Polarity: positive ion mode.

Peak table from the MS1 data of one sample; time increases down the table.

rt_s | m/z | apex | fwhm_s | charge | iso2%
37 | 105.964 | 7.1e0 | 18 | - | -
37 | 112.955 | 7.1e0 | 15 | - | -
38 | 281.050 | 2.0e1 | 9 | - | -
38 | 108.963 | 1.3e1 | 6 | - | -
38 | 102.964 | 1.2e1 | 5 | - | -
38 | 116.953 | 1.0e1 | 31 | - | -
38 | 326.855 | 8.1e0 | 4 | - | -
38 | 135.971 | 8.1e0 | 9 | - | -
38 | 153.129 | 5.1e0 | 6 | - | -
39 | 156.973 | 6.1e0 | 7 | - | -
55 | 281.054 | 1.7e1 | 9 | - | -
58 | 658.947 | 1.3e1 | 10 | - | -
60 | 154.004 | 1.7e1 | 5 | - | -
61 | 656.948 | 9.8e0 | 10 | - | -
63 | 310.977 | 1.2e1 | 10 | - | -
64 | 120.061 | 6.1e0 | 8 | - | -
67 | 128.953 | 9.1e0 | 6 | - | -
67 | 127.039 | 8.1e0 | 11 | - | -
68 | 451.849 | 1.9e1 | 4 | - | -
68 | 301.983 | 9.6e0 | 7 | - | -
69 | 178.034 | 1.3e1 | 12 | - | -
69 | 103.965 | 8.1e0 | 12 | - | -
70 | 243.972 | 1.2e1 | 7 | - | -
71 | 496.986 | 1.1e1 | 9 | - | -
72 | 137.963 | 1.1e1 | 11 | - | -
73 | 126.973 | 1.1e1 | 7 | - | -
74 | 201.976 | 2.1e1 | 8 | - | -
74 | 494.967 | 1.4e1 | 9 | - | -
74 | 162.952 | 1.3e1 | 11 | - | -
75 | 160.953 | 1.8e1 | 13 | - | -
75 | 244.997 | 6.4e0 | 9 | - | -
75 | 102.967 | 6.1e0 | 8 | - | -
78 | 396.058 | 1.7e1 | 6 | - | -
78 | 114.956 | 1.5e1 | 17 | - | -
78 | 130.971 | 1.2e1 | 7 | - | -
78 | 115.037 | 1.0e1 | 16 | - | -
78 | 278.040 | 1.0e1 | 16 | - | -
78 | 145.054 | 1.0e1 | 13 | - | -
78 | 144.963 | 9.7e0 | 13 | - | -
79 | 310.086 | 1.6e1 | 5 | - | -
80 | 298.087 | 1.1e1 | 5 | - | -
81 | 117.961 | 1.9e1 | 8 | - | -
81 | 261.060 | 1.6e1 | 9 | - | -
81 | 128.952 | 1.1e1 | 9 | - | -
82 | 169.037 | 1.9e1 | 5 | - | -
82 | 411.003 | 1.7e1 | 10 | - | -
83 | 182.961 | 1.4e1 | 18 | - | -
83 | 116.953 | 9.1e0 | 15 | - | -
85 | 172.979 | 2.1e1 | 8 | - | -
86 | 161.973 | 1.9e1 | 5 | - | -
86 | 227.979 | 1.3e1 | 6 | - | -
86 | 129.015 | 7.1e0 | 14 | - | -
87 | 311.098 | 1.3e1 | 8 | - | -
87 | 271.972 | 1.2e1 | 15 | - | -
87 | 115.041 | 1.1e1 | 12 | - | -
89 | 413.011 | 1.6e1 | 14 | - | -
89 | 147.069 | 1.6e1 | 7 | - | -
90 | 689.026 | 1.9e1 | 5 | - | -
90 | 490.973 | 1.6e1 | 8 | - | -
90 | 294.976 | 1.6e1 | 7 | - | -
90 | 331.926 | 1.5e1 | 8 | - | -
92 | 127.039 | 1.7e1 | 6 | - | -
95 | 100.011 | 7.1e0 | 8 | - | -
96 | 110.011 | 1.1e1 | 9 | - | -
98 | 171.972 | 1.9e1 | 5 | - | -
98 | 148.062 | 1.9e1 | 9 | - | -
99 | 298.079 | 1.4e1 | 9 | - | -
99 | 324.969 | 1.0e1 | 7 | - | -
99 | 115.040 | 8.1e0 | 4 | - | -
99 | 309.093 | 5.1e0 | 6 | - | -
100 | 216.965 | 1.5e1 | 9 | - | -
100 | 449.863 | 9.2e0 | 6 | - | -
100 | 180.015 | 8.2e0 | 7 | - | -
101 | 117.018 | 9.1e0 | 9 | - | -
101 | 117.980 | 8.6e0 | 7 | - | -
101 | 477.858 | 7.1e0 | 8 | - | -
101 | 456.848 | 5.1e0 | 8 | - | -
103 | 379.839 | 8.1e0 | 8 | - | -
104 | 103.965 | 1.4e1 | 5 | - | -
104 | 197.927 | 7.1e0 | 9 | - | -
104 | 128.032 | 7.1e0 | 13 | - | -
105 | 182.970 | 1.9e1 | 12 | - | -
105 | 161.966 | 1.2e1 | 9 | - | -
105 | 146.959 | 7.7e0 | 5 | - | -
105 | 146.067 | 6.1e0 | 9 | - | -
106 | 238.948 | 6.1e0 | 7 | - | -
107 | 138.972 | 2.0e1 | 7 | - | -
107 | 109.971 | 6.1e0 | 11 | - | -
108 | 137.967 | 1.8e1 | 8 | - | -
108 | 178.995 | 1.0e1 | 8 | - | -
108 | 113.941 | 7.1e0 | 7 | - | -
109 | 128.950 | 1.3e1 | 21 | - | -
109 | 223.064 | 1.3e1 | 6 | - | -
110 | 241.153 | 9.1e0 | 12 | - | -
110 | 384.828 | 8.6e0 | 7 | - | -
110 | 101.503 | 6.4e0 | 8 | - | -
111 | 561.755 | 5.1e0 | 9 | - | -
111 | 118.964 | 4.1e0 | 6 | - | -
112 | 285.973 | 1.3e1 | 4 | - | -
112 | 104.106 | 6.1e0 | 9 | - | -
113 | 294.980 | 1.4e1 | 4 | - | -
114 | 144.964 | 1.1e1 | 11 | - | -
115 | 182.964 | 2.0e1 | 7 | - | -
115 | 313.903 | 5.1e0 | 6 | - | -
116 | 128.954 | 2.0e1 | 17 | - | -
118 | 112.960 | 7.1e0 | 11 | - | -
119 | 100.011 | 1.3e1 | 10 | - | -
120 | 383.846 | 7.8e0 | 16 | - | -
121 | 297.088 | 1.9e1 | 8 | - | -
121 | 307.577 | 1.3e1 | 10 | - | -
121 | 223.992 | 6.1e0 | 9 | - | -
122 | 155.971 | 9.1e0 | 20 | - | -
123 | 158.003 | 1.0e1 | 11 | - | -
123 | 160.955 | 5.1e0 | 8 | - | -
124 | 254.996 | 1.0e1 | 9 | - | -
124 | 510.698 | 6.1e0 | 8 | - | -
124 | 250.968 | 4.1e0 | 6 | - | -
125 | 102.506 | 7.1e0 | 9 | - | -
125 | 124.963 | 5.1e0 | 13 | - | -
127 | 161.964 | 5.1e0 | 9 | - | -
128 | 380.842 | 9.1e0 | 6 | - | -
131 | 178.993 | 9.1e0 | 9 | - | -
132 | 130.969 | 1.2e1 | 14 | - | -
132 | 103.963 | 8.0e0 | 4 | - | -
132 | 111.018 | 7.1e0 | 7 | - | -
132 | 153.962 | 6.1e0 | 4 | - | -
133 | 223.066 | 1.2e1 | 9 | - | -
133 | 161.969 | 7.1e0 | 9 | - | -
134 | 281.053 | 1.2e1 | 11 | - | -
134 | 233.973 | 5.1e0 | 8 | - | -
135 | 155.968 | 9.1e0 | 5 | - | -
136 | 124.957 | 1.0e1 | 32 | - | -
137 | 118.961 | 7.1e0 | 10 | - | -
138 | 147.953 | 1.4e1 | 9 | - | -
139 | 135.969 | 1.5e1 | 18 | - | -
139 | 298.094 | 7.1e0 | 5 | - | -
141 | 211.431 | 7.1e0 | 6 | - | -
142 | 141.986 | 1.8e1 | 9 | - | -
142 | 116.970 | 1.5e1 | 4 | - | -
142 | 113.935 | 4.1e0 | 12 | - | -
143 | 147.048 | 1.1e1 | 5 | - | -
144 | 291.881 | 8.1e0 | 4 | - | -
144 | 118.966 | 7.8e0 | 8 | - | -
145 | 182.966 | 2.0e1 | 9 | - | -
145 | 100.972 | 9.1e0 | 9 | - | -
146 | 108.964 | 1.7e1 | 12 | - | -
146 | 126.969 | 1.7e1 | 13 | - | -
146 | 391.292 | 7.9e0 | 16 | - | -
147 | 144.960 | 8.1e0 | 14 | - | -
149 | 102.504 | 8.1e0 | 14 | - | -
150 | 281.054 | 1.2e1 | 5 | - | -
150 | 223.990 | 1.0e1 | 8 | - | -
150 | 298.863 | 1.0e1 | 17 | - | -
151 | 117.933 | 9.8e0 | 6 | - | -
151 | 109.966 | 8.1e0 | 13 | - | -
152 | 147.956 | 1.6e1 | 8 | - | -
152 | 382.846 | 1.0e1 | 8 | - | -
152 | 161.966 | 8.1e0 | 17 | - | -
153 | 145.928 | 1.3e1 | 5 | - | -
153 | 108.516 | 8.1e0 | 4 | - | -
153 | 332.873 | 5.1e0 | 7 | - | -
154 | 108.959 | 1.3e1 | 5 | - | -
154 | 384.845 | 9.1e0 | 11 | - | -
154 | 288.849 | 3.0e0 | 7 | - | -
155 | 158.001 | 9.1e0 | 11 | - | -
156 | 182.960 | 1.5e1 | 7 | - | -
156 | 119.961 | 1.4e1 | 19 | - | -
156 | 158.082 | 1.2e1 | 8 | - | -
156 | 302.864 | 1.1e1 | 7 | - | -
156 | 266.888 | 6.1e0 | 5 | - | -
157 | 307.078 | 1.0e1 | 7 | - | -
157 | 108.514 | 7.0e0 | 9 | - | -
158 | 130.967 | 1.7e1 | 6 | - | -
158 | 110.977 | 8.1e0 | 16 | - | -
158 | 146.961 | 8.1e0 | 6 | - | -
159 | 112.958 | 1.2e1 | 17 | - | -
159 | 102.011 | 4.1e0 | 8 | - | -
160 | 301.855 | 1.1e1 | 7 | - | -
160 | 448.758 | 4.1e0 | 9 | - | -
161 | 382.838 | 1.0e1 | 12 | - | -
161 | 118.964 | 1.0e1 | 21 | - | -
161 | 102.507 | 9.1e0 | 8 | - | -
162 | 100.958 | 1.7e1 | 15 | - | -
162 | 128.951 | 1.3e1 | 8 | - | -
162 | 155.009 | 5.1e0 | 10 | - | -
164 | 108.964 | 1.3e1 | 14 | - | -
164 | 313.905 | 9.1e0 | 7 | - | -
164 | 146.957 | 8.1e0 | 6 | - | -
165 | 101.012 | 2.0e1 | 22 | - | -
165 | 386.845 | 1.0e1 | 8 | - | -
165 | 102.965 | 9.1e0 | 8 | - | -
165 | 155.973 | 6.9e0 | 9 | - | -
166 | 267.899 | 1.5e1 | 12 | - | -
166 | 300.859 | 1.5e1 | 6 | - | -
167 | 119.961 | 1.4e1 | 19 | - | -
168 | 236.942 | 8.1e0 | 13 | - | -
169 | 297.086 | 1.8e1 | 7 | - | -
169 | 130.968 | 1.5e1 | 8 | - | -
169 | 111.018 | 1.4e1 | 3 | - | -
169 | 211.431 | 7.1e0 | 6 | - | -
171 | 158.004 | 1.1e1 | 9 | - | -
171 | 409.745 | 3.0e0 | 10 | - | -
172 | 182.961 | 2.0e1 | 22 | - | -
173 | 265.870 | 8.4e0 | 22 | - | -
174 | 128.954 | 1.9e1 | 14 | - | -
174 | 124.963 | 1.1e1 | 8 | - | -
174 | 305.857 | 4.1e0 | 12 | - | -
175 | 116.974 | 9.4e0 | 7 | - | -
175 | 149.025 | 5.1e0 | 5 | - | -
176 | 126.971 | 1.3e1 | 16 | - | -
178 | 159.969 | 1.7e1 | 7 | - | -
178 | 114.972 | 1.4e1 | 13 | - | -
178 | 163.969 | 5.1e0 | 10 | - | -
178 | 440.770 | 5.1e0 | 9 | - | -
179 | 272.870 | 7.1e0 | 10 | - | -
179 | 441.771 | 7.0e0 | 10 | - | -
179 | 307.083 | 6.1e0 | 16 | - | -
182 | 135.971 | 1.6e1 | 13 | - | -
182 | 267.898 | 1.3e1 | 6 | - | -
182 | 108.516 | 1.0e1 | 9 | - | -
183 | 114.953 | 1.0e1 | 8 | - | -
183 | 187.984 | 9.0e0 | 7 | - | -
183 | 381.843 | 6.1e0 | 6 | - | -
183 | 101.102 | 3.0e0 | 5 | - | -
184 | 128.950 | 1.8e1 | 17 | - | -
184 | 109.971 | 1.5e1 | 8 | - | -
184 | 153.962 | 9.1e0 | 9 | - | -
184 | 102.506 | 8.1e0 | 9 | - | -
184 | 100.420 | 6.1e0 | 8 | - | -
185 | 124.959 | 1.0e1 | 7 | - | -
185 | 384.844 | 8.1e0 | 7 | - | -
186 | 102.511 | 6.3e0 | 9 | - | -
187 | 304.851 | 9.1e0 | 12 | - | -
187 | 128.038 | 8.1e0 | 9 | - | -
189 | 178.990 | 1.3e1 | 10 | - | -
190 | 382.847 | 1.0e1 | 5 | - | -
191 | 116.971 | 9.1e0 | 11 | - | -
193 | 185.985 | 1.3e1 | 11 | - | -
194 | 155.970 | 7.9e0 | 6 | - | -
194 | 433.773 | 6.1e0 | 9 | - | -
195 | 121.957 | 5.1e0 | 6 | - | -
197 | 119.962 | 1.5e1 | 20 | - | -
197 | 380.845 | 1.2e1 | 19 | - | -
197 | 110.979 | 8.1e0 | 10 | - | -
197 | 338.838 | 3.0e0 | 4 | - | -
198 | 108.963 | 2.0e1 | 12 | - | -
201 | 193.050 | 9.1e0 | 9 | - | -
201 | 127.043 | 8.3e0 | 8 | - | -
203 | 297.085 | 1.7e1 | 22 | - | -
204 | 185.990 | 1.1e1 | 10 | - | -
205 | 155.971 | 7.1e0 | 9 | - | -
206 | 158.004 | 1.2e1 | 19 | - | -
206 | 112.960 | 9.4e0 | 9 | - | -
208 | 159.968 | 8.1e0 | 15 | - | -
209 | 147.957 | 1.6e1 | 6 | - | -
209 | 266.892 | 9.8e0 | 5 | - | -
210 | 376.836 | 7.1e0 | 8 | - | -
210 | 102.964 | 6.1e0 | 8 | - | -
210 | 101.042 | 3.3e0 | 7 | - | -
212 | 300.862 | 1.2e1 | 9 | - | -
212 | 301.855 | 1.0e1 | 13 | - | -
212 | 102.507 | 9.1e0 | 6 | - | -
212 | 341.815 | 4.1e0 | 5 | - | -
213 | 112.955 | 9.1e0 | 17 | - | -
213 | 339.818 | 6.1e0 | 7 | - | -
213 | 378.835 | 6.1e0 | 14 | - | -
213 | 211.427 | 6.1e0 | 9 | - | -
214 | 109.966 | 8.1e0 | 11 | - | -
215 | 108.962 | 1.4e1 | 7 | - | -
215 | 155.966 | 1.1e1 | 8 | - | -
215 | 149.938 | 8.1e0 | 12 | - | -
216 | 111.017 | 1.7e1 | 7 | - | -
216 | 550.044 | 1.6e1 | 10 | - | -
216 | 118.961 | 8.1e0 | 8 | - | -
216 | 252.114 | 7.1e0 | 6 | - | -
217 | 156.990 | 1.1e1 | 12 | - | -
219 | 187.926 | 1.1e1 | 5 | - | -
220 | 178.989 | 1.6e1 | 16 | - | -
220 | 108.518 | 1.2e1 | 14 | - | -
220 | 128.030 | 7.1e0 | 7 | - | -
221 | 161.969 | 1.2e1 | 15 | - | -
221 | 103.963 | 1.0e1 | 18 | - | -
221 | 184.926 | 6.4e0 | 15 | - | -
221 | 207.060 | 6.1e0 | 7 | - | -
221 | 211.933 | 5.1e0 | 13 | - | -
222 | 100.959 | 1.7e1 | 20 | - | -
224 | 178.994 | 1.4e1 | 7 | - | -
224 | 119.957 | 1.2e1 | 17 | - | -
225 | 112.016 | 1.8e1 | 7 | - | -
225 | 108.960 | 1.7e1 | 9 | - | -
225 | 126.968 | 1.0e1 | 5 | - | -
226 | 153.968 | 1.4e1 | 10 | - | -
226 | 300.858 | 1.1e1 | 7 | - | -
227 | 110.978 | 1.0e1 | 16 | - | -
227 | 146.961 | 9.1e0 | 9 | - | -
227 | 130.065 | 8.4e0 | 9 | - | -
229 | 272.863 | 6.1e0 | 8 | - | -
231 | 112.958 | 1.3e1 | 14 | - | -
231 | 380.837 | 7.7e0 | 8 | - | -
231 | 181.923 | 6.3e0 | 9 | - | -
233 | 108.963 | 1.8e1 | 4 | - | -
233 | 383.840 | 9.1e0 | 9 | - | -
233 | 102.968 | 4.2e0 | 18 | - | -
235 | 145.051 | 1.5e1 | 7 | - | -
235 | 176.073 | 1.1e1 | 4 | - | -
236 | 153.958 | 1.1e1 | 11 | - | -
238 | 108.960 | 1.3e1 | 7 | - | -
238 | 149.931 | 5.1e0 | 7 | - | -
241 | 103.966 | 1.2e1 | 14 | - | -
241 | 108.515 | 9.1e0 | 5 | - | -
241 | 306.885 | 8.1e0 | 11 | - | -
241 | 343.814 | 4.1e0 | 11 | - | -
242 | 128.031 | 6.1e0 | 14 | - | -
243 | 159.965 | 9.1e0 | 27 | - | -
243 | 161.967 | 8.1e0 | 4 | - | -
244 | 102.509 | 1.2e1 | 12 | - | -
244 | 126.966 | 1.1e1 | 11 | - | -
245 | 211.431 | 8.1e0 | 12 | - | -
246 | 187.926 | 1.2e1 | 5 | - | -
248 | 119.961 | 1.1e1 | 8 | - | -
248 | 155.971 | 1.1e1 | 32 | - | -
248 | 118.963 | 8.1e0 | 3 | - | -
248 | 102.006 | 4.1e0 | 7 | - | -
249 | 109.968 | 1.0e1 | 10 | - | -
249 | 313.902 | 1.0e1 | 11 | - | -
249 | 108.518 | 7.1e0 | 4 | - | -
252 | 169.976 | 8.1e0 | 10 | - | -
253 | 158.001 | 1.2e1 | 7 | - | -
253 | 153.960 | 8.1e0 | 10 | - | -
255 | 721.040 | 2.0e1 | 7 | - | -
255 | 704.035 | 1.9e1 | 7 | - | -
256 | 281.052 | 9.1e0 | 8 | - | -
257 | 100.156 | 4.1e0 | 8 | - | -
259 | 158.005 | 1.2e1 | 19 | - | -
259 | 159.963 | 7.1e0 | 11 | - | -
261 | 119.957 | 1.7e1 | 14 | - | -
261 | 442.087 | 8.1e0 | 8 | - | -
262 | 144.966 | 1.1e1 | 10 | - | -
262 | 171.972 | 7.2e0 | 7 | - | -
262 | 153.131 | 6.1e0 | 10 | - | -
263 | 109.972 | 1.4e1 | 6 | - | -
263 | 236.934 | 7.8e0 | 11 | - | -
264 | 108.963 | 2.1e1 | 32 | - | -
264 | 100.962 | 1.5e1 | 17 | - | -
264 | 244.888 | 7.1e0 | 7 | - | -
265 | 116.974 | 1.6e1 | 9 | - | -
265 | 144.961 | 1.0e1 | 9 | - | -
265 | 576.155 | 6.1e0 | 8 | - | -
266 | 155.968 | 9.1e0 | 23 | - | -
267 | 178.990 | 2.0e1 | 8 | - | -
267 | 102.958 | 8.8e0 | 7 | - | -
267 | 118.962 | 8.8e0 | 8 | - | -
268 | 211.429 | 7.1e0 | 5 | - | -
268 | 159.969 | 7.1e0 | 8 | - | -
269 | 135.967 | 1.7e1 | 9 | - | -
269 | 130.964 | 1.3e1 | 10 | - | -
270 | 156.977 | 1.4e1 | 9 | - | -
270 | 185.932 | 7.1e0 | 9 | - | -
270 | 149.022 | 6.1e0 | 14 | - | -
270 | 146.960 | 6.1e0 | 6 | - | -
272 | 239.896 | 6.1e0 | 9 | - | -
274 | 103.967 | 9.1e0 | 21 | - | -
274 | 380.851 | 7.1e0 | 18 | - | -
274 | 100.421 | 5.1e0 | 8 | - | -
275 | 709.056 | 2.0e1 | 5 | - | -
275 | 436.758 | 5.1e0 | 9 | - | -
276 | 386.840 | 1.1e1 | 6 | - | -
277 | 144.964 | 8.2e0 | 14 | - | -
279 | 153.963 | 1.2e1 | 11 | - | -
281 | 250.864 | 6.1e0 | 6 | - | -
282 | 313.904 | 1.0e1 | 10 | - | -
282 | 211.434 | 9.1e0 | 5 | - | -
282 | 118.960 | 8.2e0 | 6 | - | -
283 | 102.010 | 6.1e0 | 17 | - | -
283 | 590.081 | 3.0e0 | 8 | - | -
284 | 109.968 | 1.0e1 | 11 | - | -
284 | 380.844 | 8.1e0 | 18 | - | -
284 | 102.965 | 4.1e0 | 7 | - | -
285 | 595.176 | 2.1e1 | 8 | - | -
285 | 297.083 | 1.9e1 | 26 | - | -
285 | 195.998 | 8.1e0 | 7 | - | -
286 | 126.968 | 1.4e1 | 6 | - | -
286 | 297.087 | 1.1e1 | 8 | - | -
286 | 581.190 | 1.1e1 | 5 | - | -
286 | 102.508 | 8.1e0 | 10 | - | -
287 | 108.517 | 1.2e1 | 21 | - | -
287 | 257.854 | 6.5e0 | 9 | - | -
288 | 119.960 | 1.7e1 | 19 | - | -
288 | 356.113 | 1.4e1 | 5 | - | -
288 | 185.987 | 1.1e1 | 7 | - | -
288 | 179.064 | 8.1e0 | 7 | - | -
292 | 485.982 | 1.7e1 | 7 | - | -
294 | 171.973 | 1.2e1 | 9 | - | -
295 | 108.963 | 1.7e1 | 9 | - | -
295 | 483.977 | 1.7e1 | 7 | - | -
299 | 114.967 | 2.0e1 | 14 | - | -
300 | 135.970 | 1.8e1 | 10 | - | -
302 | 119.959 | 1.6e1 | 11 | - | -
302 | 155.968 | 1.2e1 | 6 | - | -
303 | 116.969 | 1.5e1 | 15 | - | -
